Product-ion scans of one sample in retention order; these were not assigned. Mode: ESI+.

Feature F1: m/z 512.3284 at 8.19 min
mz_array: [144.0758, 166.0884, 177.1115, 377.2151, 509.3342, 509.8112, 510.3419, 512.3245]
intensity_array: [4, 4, 4, 5, 9, 4, 9, 100]

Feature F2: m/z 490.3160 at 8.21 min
mz_array: [177.1093, 333.1891, 377.2141, 421.2438, 487.3155, 487.3616, 487.7993, 488.3528, 490.3113]
intensity_array: [4, 3, 3, 3, 5, 6, 4, 4, 100]

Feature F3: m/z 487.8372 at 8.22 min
mz_array: [144.0759, 166.0866, 289.1663, 465.2850, 485.3423]
intensity_array: [87, 84, 100, 96, 89]

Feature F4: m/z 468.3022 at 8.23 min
mz_array: [144.0764, 177.1127, 233.0630, 289.1644, 333.1844, 465.3074, 465.7961, 466.3051, 468.2974]
intensity_array: [4, 8, 5, 3, 8, 7, 6, 4, 100]

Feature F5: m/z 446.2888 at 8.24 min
mz_array: [133.0827, 177.1098, 233.0682, 333.1912, 419.2209, 443.2763, 443.3378, 443.7780, 444.3317, 446.2850]
intensity_array: [6, 3, 3, 4, 3, 4, 3, 6, 4, 100]

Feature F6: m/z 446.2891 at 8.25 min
mz_array: [233.0691, 333.1864, 377.2130, 443.2811, 443.3341, 443.7773, 444.2724, 444.3380, 446.2853]
intensity_array: [7, 5, 8, 5, 25, 10, 7, 19, 100]

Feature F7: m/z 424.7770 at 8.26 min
mz_array: [142.9379, 309.2777, 353.1965, 357.2260, 383.1775, 385.1792, 400.2458, 422.2705, 422.7630, 424.7734]
intensity_array: [13, 75, 13, 15, 15, 22, 16, 20, 13, 100]

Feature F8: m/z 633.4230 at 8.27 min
mz_array: [133.0833, 631.4334, 633.4168]
intensity_array: [5, 11, 100]

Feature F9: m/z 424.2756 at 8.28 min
mz_array: [309.2800, 383.1838, 385.1857, 421.7654, 424.2720]
intensity_array: [16, 23, 22, 21, 100]

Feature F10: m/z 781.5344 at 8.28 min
mz_array: [781.5292]
intensity_array: [100]

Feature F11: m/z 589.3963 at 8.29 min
mz_array: [165.0932, 247.2025, 291.2349, 589.3935]
intensity_array: [4, 5, 4, 100]

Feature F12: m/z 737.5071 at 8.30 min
mz_array: [737.5027]
intensity_array: [100]

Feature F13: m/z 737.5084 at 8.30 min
mz_array: [737.3979, 737.5026]
intensity_array: [1, 100]

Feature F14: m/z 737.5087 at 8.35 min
mz_array: [324.3307, 737.5013]
intensity_array: [4, 100]

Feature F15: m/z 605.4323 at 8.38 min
mz_array: [605.4261]
intensity_array: [100]

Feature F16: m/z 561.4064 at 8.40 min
mz_array: [561.4001]
intensity_array: [100]

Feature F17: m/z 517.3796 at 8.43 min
mz_array: [517.3752]
intensity_array: [100]

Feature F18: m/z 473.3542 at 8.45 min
mz_array: [473.3495]
intensity_array: [100]

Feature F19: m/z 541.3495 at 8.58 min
mz_array: [144.0770, 538.3444, 538.8399, 541.3439]
intensity_array: [5, 5, 6, 100]

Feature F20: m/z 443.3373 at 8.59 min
mz_array: [309.2773, 323.2935, 324.3270, 325.3280, 443.3332]
intensity_array: [23, 7, 7, 3, 100]

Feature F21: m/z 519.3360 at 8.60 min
mz_array: [133.0840, 166.0894, 198.1476, 321.3304, 375.2018, 457.3451, 516.3295, 516.8328, 517.3721, 519.3319]
intensity_array: [4, 4, 3, 3, 3, 3, 4, 3, 100, 65]

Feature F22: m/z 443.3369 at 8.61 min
mz_array: [309.2789, 310.2835, 324.3277, 325.3349, 443.3343]
intensity_array: [15, 9, 9, 5, 100]

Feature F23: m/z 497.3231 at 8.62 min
mz_array: [289.1579, 497.3194]
intensity_array: [4, 100]

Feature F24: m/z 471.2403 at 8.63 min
mz_array: [133.0838, 142.9378, 391.2771, 392.2832, 471.2366]
intensity_array: [3, 21, 5, 3, 100]

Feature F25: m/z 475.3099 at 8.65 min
mz_array: [177.1111, 337.1674, 450.2835, 472.2462, 472.2896, 473.2407, 473.3455, 475.3055]
intensity_array: [7, 3, 4, 13, 4, 9, 100, 77]

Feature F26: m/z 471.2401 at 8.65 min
mz_array: [142.9360, 144.0767, 177.1119, 195.0577, 233.0669, 377.2188, 391.2794, 392.2772, 471.2349]
intensity_array: [16, 6, 5, 5, 4, 4, 6, 3, 100]

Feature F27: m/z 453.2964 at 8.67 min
mz_array: [166.0903, 369.2973, 370.2973, 450.2933, 450.7887, 453.2929]
intensity_array: [6, 11, 7, 9, 12, 100]

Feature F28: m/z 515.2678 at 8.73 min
mz_array: [142.9381, 395.3126, 435.3046, 515.2627]
intensity_array: [10, 4, 5, 100]

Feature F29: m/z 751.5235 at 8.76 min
mz_array: [751.5172, 751.8094]
intensity_array: [100, 1]

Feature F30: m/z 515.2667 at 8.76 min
mz_array: [133.0847, 142.9358, 177.1095, 195.0595, 197.2274, 239.1475, 315.1766, 395.3213, 435.3097, 513.3562, 515.2625]
intensity_array: [3, 5, 6, 3, 6, 7, 3, 7, 5, 6, 100]

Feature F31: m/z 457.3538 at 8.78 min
mz_array: [456.2950, 457.3500]
intensity_array: [4, 100]

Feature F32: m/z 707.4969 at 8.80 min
mz_array: [705.4528, 707.4936]
intensity_array: [1, 100]

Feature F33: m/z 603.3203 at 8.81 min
mz_array: [483.3672, 523.3530, 603.3182]
intensity_array: [9, 2, 100]

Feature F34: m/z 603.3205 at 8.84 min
mz_array: [195.0580, 265.1002, 483.3665, 484.3665, 523.3640, 603.3159]
intensity_array: [2, 2, 6, 3, 4, 100]

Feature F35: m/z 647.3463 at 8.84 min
mz_array: [527.3941, 528.4008, 645.4256, 647.3431]
intensity_array: [3, 2, 3, 100]

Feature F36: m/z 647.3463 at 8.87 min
mz_array: [527.3909, 528.3966, 567.3922, 645.4149, 647.3425]
intensity_array: [5, 1, 1, 2, 100]

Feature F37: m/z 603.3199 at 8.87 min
mz_array: [483.3669, 523.3602, 601.3896, 603.3153]
intensity_array: [6, 6, 6, 100]

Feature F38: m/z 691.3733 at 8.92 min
mz_array: [283.2628, 571.4240, 691.3683]
intensity_array: [2, 2, 100]

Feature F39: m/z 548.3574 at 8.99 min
mz_array: [133.0826, 144.0756, 177.1120, 221.1344, 222.1443, 290.1702, 333.1960, 377.2109, 525.2866, 545.3514, 545.8470, 546.4112, 546.8383, 548.3530]
intensity_array: [3, 4, 3, 2, 2, 2, 2, 3, 1, 2, 3, 2, 2, 100]

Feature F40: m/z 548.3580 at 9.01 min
mz_array: [133.0865, 144.0767, 166.0850, 177.1099, 419.2213, 545.3455, 545.8546, 546.3533, 548.3525]
intensity_array: [6, 5, 3, 7, 2, 3, 3, 3, 100]

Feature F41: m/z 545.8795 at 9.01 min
mz_array: [133.0850, 144.0761, 166.0903, 177.1132, 289.1629, 333.1907, 377.2229]
intensity_array: [100, 56, 35, 67, 31, 74, 46]

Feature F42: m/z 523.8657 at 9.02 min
mz_array: [133.0855, 144.0771, 166.0888, 177.1114, 188.0991, 221.1337, 289.1630, 375.1971, 377.2173, 399.2611, 421.2359, 427.2970, 463.2505]
intensity_array: [100, 57, 66, 74, 29, 39, 29, 25, 57, 24, 27, 25, 33]

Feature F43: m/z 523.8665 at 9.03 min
mz_array: [133.0856, 144.0765, 166.0896, 177.1133, 221.1370, 333.1834, 377.2185, 413.2878, 421.2414]
intensity_array: [100, 74, 52, 69, 42, 86, 63, 52, 47]

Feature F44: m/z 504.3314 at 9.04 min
mz_array: [133.0861, 144.0766, 188.1010, 217.0983, 289.1664, 333.1849, 377.2068, 501.3196, 501.3744, 501.8181, 502.3225, 504.3244]
intensity_array: [5, 3, 3, 4, 2, 3, 3, 3, 3, 3, 3, 100]

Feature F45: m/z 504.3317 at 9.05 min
mz_array: [133.0851, 144.0744, 166.0866, 177.1126, 221.1358, 333.1869, 377.2157, 378.2234, 385.2596, 481.2582, 501.3258, 501.8239, 502.8210, 504.3266]
intensity_array: [4, 2, 2, 2, 2, 2, 2, 2, 1, 1, 3, 3, 2, 100]

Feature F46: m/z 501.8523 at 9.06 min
mz_array: [133.0850, 144.0730, 166.0879, 177.1130, 188.1039, 233.0666, 333.1863, 499.3795]
intensity_array: [94, 100, 49, 66, 45, 69, 57, 47]

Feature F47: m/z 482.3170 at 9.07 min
mz_array: [133.0849, 144.0751, 163.0257, 166.0866, 177.1105, 188.1023, 333.1892, 437.2314, 463.2443, 479.3044, 479.8032, 480.8059, 482.3129]
intensity_array: [4, 3, 2, 2, 6, 2, 3, 2, 2, 7, 6, 2, 100]

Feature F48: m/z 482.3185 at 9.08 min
mz_array: [133.0859, 144.0747, 177.1100, 289.1616, 333.1916, 334.1883, 375.1939, 377.2153, 437.2317, 463.2562, 479.3049, 479.8117, 480.3816, 482.3145]
intensity_array: [3, 2, 3, 1, 2, 1, 1, 2, 2, 1, 3, 4, 1, 100]

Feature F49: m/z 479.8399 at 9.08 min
mz_array: [133.0863, 144.0744, 166.0884, 177.1118, 221.1389, 249.1201, 251.0813, 305.1666, 333.1884, 377.2131, 413.2892, 419.2266, 437.2410, 457.2903]
intensity_array: [56, 90, 40, 100, 20, 20, 19, 18, 37, 49, 17, 17, 19, 25]

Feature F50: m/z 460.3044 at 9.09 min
mz_array: [133.0857, 177.1117, 233.0694, 289.1617, 324.3201, 377.2129, 457.2939, 457.7917, 458.2893, 458.8008, 460.3028]
intensity_array: [6, 3, 4, 2, 3, 3, 4, 3, 5, 2, 100]

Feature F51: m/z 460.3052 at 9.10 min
mz_array: [133.0851, 144.0794, 166.0908, 177.1100, 233.0661, 251.0815, 333.1940, 334.1906, 413.2902, 437.2377, 457.2945, 457.7951, 458.2930, 460.3020]
intensity_array: [2, 2, 2, 2, 2, 2, 3, 2, 1, 2, 5, 5, 3, 100]

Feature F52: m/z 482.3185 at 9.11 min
mz_array: [144.0737, 177.1136, 479.3133, 479.8099, 480.3881, 482.3140]
intensity_array: [9, 6, 6, 8, 7, 100]

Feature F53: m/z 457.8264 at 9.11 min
mz_array: [133.0859, 144.0758, 166.0934, 177.1139, 189.0426, 221.1377, 233.0741, 289.1638, 303.1111, 333.1895, 377.2177, 378.2122, 435.2775, 437.2322]
intensity_array: [92, 44, 41, 95, 56, 49, 66, 57, 44, 100, 47, 44, 64, 59]

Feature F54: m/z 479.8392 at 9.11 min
mz_array: [133.0894, 177.1122]
intensity_array: [100, 82]

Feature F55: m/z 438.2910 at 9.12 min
mz_array: [133.0879, 413.7660, 435.2816, 435.7829, 438.2872]
intensity_array: [9, 9, 11, 11, 100]

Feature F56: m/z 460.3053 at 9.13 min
mz_array: [133.0883, 333.1924, 377.2106, 427.3028, 457.2934, 457.7899, 460.3009]
intensity_array: [12, 5, 8, 5, 13, 14, 100]

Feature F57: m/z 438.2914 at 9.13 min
mz_array: [233.0675, 277.0927, 333.1855, 377.2254, 435.2751, 435.7825, 436.2833, 438.2856]
intensity_array: [10, 8, 6, 7, 12, 32, 9, 100]

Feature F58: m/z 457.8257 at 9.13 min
mz_array: [133.0891, 233.0737, 324.3313, 333.1853, 377.2156]
intensity_array: [65, 74, 100, 83, 98]

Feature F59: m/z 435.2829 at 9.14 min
mz_array: [145.0135, 163.0251, 166.0898, 177.1115, 233.0704, 251.0838, 271.1322, 277.0960, 315.2247, 321.1274, 365.1536, 413.2734, 413.7631, 435.2806]
intensity_array: [14, 12, 10, 11, 21, 35, 12, 14, 13, 10, 12, 11, 12, 100]

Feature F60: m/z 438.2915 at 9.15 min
mz_array: [177.1195, 435.7854, 438.2868]
intensity_array: [13, 34, 100]

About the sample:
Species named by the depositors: Homo sapiens
MS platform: maXis
Run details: material: child mattress dust; health: asthma
Dataset: Mattress Dust
Keywords: asthma
MassIVE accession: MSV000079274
